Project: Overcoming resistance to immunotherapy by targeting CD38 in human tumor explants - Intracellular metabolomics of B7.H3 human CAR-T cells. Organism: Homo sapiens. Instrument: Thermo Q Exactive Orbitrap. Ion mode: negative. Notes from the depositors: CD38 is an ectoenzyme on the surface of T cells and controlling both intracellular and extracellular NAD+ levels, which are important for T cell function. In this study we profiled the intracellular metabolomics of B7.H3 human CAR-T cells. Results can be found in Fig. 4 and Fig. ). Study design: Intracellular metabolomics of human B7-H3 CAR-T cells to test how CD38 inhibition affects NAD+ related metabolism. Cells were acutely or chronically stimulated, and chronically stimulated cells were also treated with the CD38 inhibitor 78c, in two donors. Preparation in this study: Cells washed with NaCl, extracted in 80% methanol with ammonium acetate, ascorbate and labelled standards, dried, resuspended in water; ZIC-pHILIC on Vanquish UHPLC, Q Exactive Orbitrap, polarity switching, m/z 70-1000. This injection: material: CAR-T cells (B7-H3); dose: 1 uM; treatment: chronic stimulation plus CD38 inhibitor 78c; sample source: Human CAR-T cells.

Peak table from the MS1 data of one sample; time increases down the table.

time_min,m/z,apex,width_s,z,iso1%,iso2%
12.11,444.904,1.1e6,18,-,-,-
12.11,470.900,6.7e5,19,1,31,15
12.11,442.017,3.5e5,13,-,-,-
12.11,150.962,3.2e5,11,-,-,-
12.11,443.908,3.0e5,18,-,-,-
12.13,262.953,4.7e5,11,-,-,-
12.15,208.937,3.9e5,9,-,-,-
12.17,133.014,1.2e6,18,1,6,-
12.17,217.035,6.0e5,14,1,11,-
12.17,200.986,2.3e5,11,-,-,-
12.19,293.051,5.7e5,14,-,-,-
12.20,204.999,9.5e5,11,1,7,-
12.20,348.903,9.1e5,6,1,22,14
12.20,270.925,8.2e5,8,-,-,-
12.20,140.983,5.8e5,11,-,-,-
12.20,330.892,5.2e5,6,-,-,-
12.20,443.025,3.3e5,7,-,-,-
12.20,275.040,3.2e5,12,-,-,-
12.20,351.037,3.1e5,11,-,-,-
12.20,254.911,3.0e5,6,-,-,-
12.20,304.982,2.8e5,6,-,-,-
12.20,391.019,2.6e5,6,-,-,-
12.20,302.966,2.4e5,7,-,-,-
12.20,426.880,1.7e5,6,-,-,-
12.22,118.942,1.1e6,11,-,-,-
12.22,174.937,1.0e6,8,-,-,-
12.22,272.041,7.8e5,11,1,14,-
12.22,98.956,6.7e5,8,-,-,-
12.22,253.914,3.4e5,6,-,-,-
12.22,196.923,3.2e5,5,-,-,-
12.22,288.986,2.8e5,7,-,-,-
12.22,158.934,2.8e5,12,-,-,-
12.22,260.873,2.6e5,9,-,-,-
12.22,432.938,2.1e5,9,-,-,-
12.22,336.858,2.0e5,6,-,-,-
12.24,218.944,5.0e5,9,-,-,-
12.24,99.009,3.8e5,14,-,-,-
12.24,238.891,1.7e5,8,-,-,-
12.26,85.029,4.2e5,14,-,-,-
12.26,449.951,4.2e5,15,-,-,-
